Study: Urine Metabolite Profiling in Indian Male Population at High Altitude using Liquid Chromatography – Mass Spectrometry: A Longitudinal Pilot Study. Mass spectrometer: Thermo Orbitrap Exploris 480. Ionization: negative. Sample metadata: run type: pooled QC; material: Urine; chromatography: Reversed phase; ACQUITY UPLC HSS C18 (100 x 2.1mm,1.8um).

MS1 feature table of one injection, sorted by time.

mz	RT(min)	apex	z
159.0657	5.63	1.3e7	-
241.1074	5.63	1.1e7	1
294.1008	5.63	8.7e6	-
257.1022	5.63	8.6e6	-
371.1334	5.63	8.6e6	1
463.0800	5.63	5.9e6	-
656.1999	5.63	5.4e6	-
206.0815	5.63	4.3e6	-
333.0639	5.63	3.8e6	-
759.2695	5.63	3.5e6	-
757.2537	5.63	2.4e6	-
284.1494	5.63	2.2e6	-
397.1125	5.65	9.6e6	-
228.0870	5.65	7.4e6	-
584.1062	5.65	5.7e6	-
331.1387	5.65	3.7e6	-
598.1217	5.65	3.6e6	-
281.0592	5.65	3.6e6	-
100.0039	5.65	3.2e6	-
439.1361	5.65	2.7e6	-
617.1162	5.65	2.3e6	-
172.0973	5.67	1.4e7	1
243.1341	5.67	1.1e7	-
320.1164	5.67	1.0e7	1
365.1803	5.67	5.4e6	-
244.0277	5.67	4.9e6	-
202.9937	5.67	4.5e6	-
344.1815	5.67	3.7e6	-
222.0798	5.67	3.6e6	-
261.0429	5.67	3.5e6	-
242.1025	5.67	3.2e6	-
575.1058	5.68	8.9e6	1
315.1551	5.68	8.5e6	-
459.1257	5.68	6.4e6	-
333.1545	5.68	5.3e6	-
589.1214	5.68	5.2e6	-
461.2013	5.68	4.7e6	1
325.0919	5.68	4.5e6	-
130.0871	5.68	4.5e6	-
521.1859	5.68	3.0e6	-
